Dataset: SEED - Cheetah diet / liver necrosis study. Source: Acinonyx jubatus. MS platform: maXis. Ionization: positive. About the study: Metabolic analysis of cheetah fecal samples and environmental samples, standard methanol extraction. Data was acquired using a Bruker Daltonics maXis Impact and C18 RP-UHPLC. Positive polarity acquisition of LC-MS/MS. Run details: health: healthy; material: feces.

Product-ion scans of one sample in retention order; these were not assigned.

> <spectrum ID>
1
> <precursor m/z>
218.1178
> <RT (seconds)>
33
Product m/z	norm. int. %
122.058	100
137.060	97
156.033	45
146.066	44
174.044	40
138.023	29
128.054	23
100.076	17
130.063	10
119.049	10
192.053	8
172.005	8
158.062	7
132.043	6
157.038	6
121.990	5
175.087	5
190.018	4
END

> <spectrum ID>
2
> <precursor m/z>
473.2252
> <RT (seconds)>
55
Product m/z	norm. int. %
223.071	100
195.077	79
224.073	17
116.071	13
322.142	12
294.147	11
196.082	9
295.147	6
213.087	5
122.059	4
END

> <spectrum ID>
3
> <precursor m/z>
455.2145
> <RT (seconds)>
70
Product m/z	norm. int. %
223.071	100
195.076	62
224.077	12
196.079	9
232.144	6
116.072	6
322.142	5
294.145	4
72.081	3
213.087	3
120.045	2
179.080	2
225.079	2
END

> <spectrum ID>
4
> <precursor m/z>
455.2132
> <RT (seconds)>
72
Product m/z	norm. int. %
223.071	100
195.077	62
116.071	15
224.076	13
322.140	7
225.077	5
294.148	5
72.080	4
197.081	3
196.079	3
149.073	2
232.145	2
166.052	2
213.090	2
END

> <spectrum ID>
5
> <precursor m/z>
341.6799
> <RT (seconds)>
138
Product m/z	norm. int. %
110.071	100
306.120	19
86.098	19
324.133	18
111.074	10
249.097	7
221.106	7
267.105	7
141.102	5
176.084	5
166.085	4
166.062	4
252.107	4
288.106	4
253.090	4
102.054	4
130.088	3
270.112	3
END

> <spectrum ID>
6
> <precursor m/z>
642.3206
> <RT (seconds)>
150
Product m/z	norm. int. %
171.150	100
199.145	57
486.231	43
72.082	26
175.119	22
526.229	21
70.066	21
543.251	20
313.185	19
288.205	18
486.732	16
487.232	16
534.737	14
214.118	14
543.751	12
213.090	12
402.247	11
172.152	11
END

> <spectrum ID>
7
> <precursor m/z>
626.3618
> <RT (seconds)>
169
Product m/z	norm. int. %
623.032	100
626.363	26
624.033	24
541.007	9
559.019	4
540.010	4
478.993	4
339.170	3
622.033	3
477.992	2
101.073	2
542.007	2
175.120	2
477.001	2
END

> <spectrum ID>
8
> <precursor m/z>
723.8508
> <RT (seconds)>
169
Product m/z	norm. int. %
235.145	100
263.139	89
136.075	63
486.228	20
236.147	14
175.120	14
486.732	14
362.204	13
264.143	12
214.118	10
526.729	9
723.852	9
173.090	8
402.253	8
476.254	8
137.080	7
70.067	7
72.080	7
END

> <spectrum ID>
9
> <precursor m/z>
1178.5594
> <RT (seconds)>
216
Product m/z	norm. int. %
1178.574	100
900.405	34
1047.477	34
772.334	21
1048.462	19
559.201	16
950.443	16
577.229	15
754.333	15
625.282	15
1046.502	14
643.297	14
672.295	13
708.326	13
431.137	12
837.357	12
407.229	12
324.196	11
END

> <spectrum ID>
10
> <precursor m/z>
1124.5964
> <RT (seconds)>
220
Product m/z	norm. int. %
700.328	100
1124.592	81
215.140	61
683.302	50
425.277	45
701.328	34
910.461	32
584.232	19
426.276	15
684.312	15
666.273	14
524.345	12
682.309	12
672.326	11
702.330	11
685.313	10
665.288	10
424.256	9
END

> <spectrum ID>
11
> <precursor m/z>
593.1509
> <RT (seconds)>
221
Product m/z	norm. int. %
181.050	100
179.070	46
137.060	34
151.042	15
182.056	15
255.066	13
70.065	11
86.098	11
136.074	9
256.066	7
120.078	7
173.136	6
263.138	6
512.265	6
101.072	5
END

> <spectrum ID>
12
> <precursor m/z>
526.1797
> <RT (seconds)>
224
Product m/z	norm. int. %
503.161	100
485.151	60
504.162	21
486.154	14
423.205	10
405.196	8
369.175	7
387.183	6
503.100	6
505.162	5
110.071	5
467.145	5
507.165	5
487.160	4
521.178	4
406.194	4
506.155	4
143.088	3
END
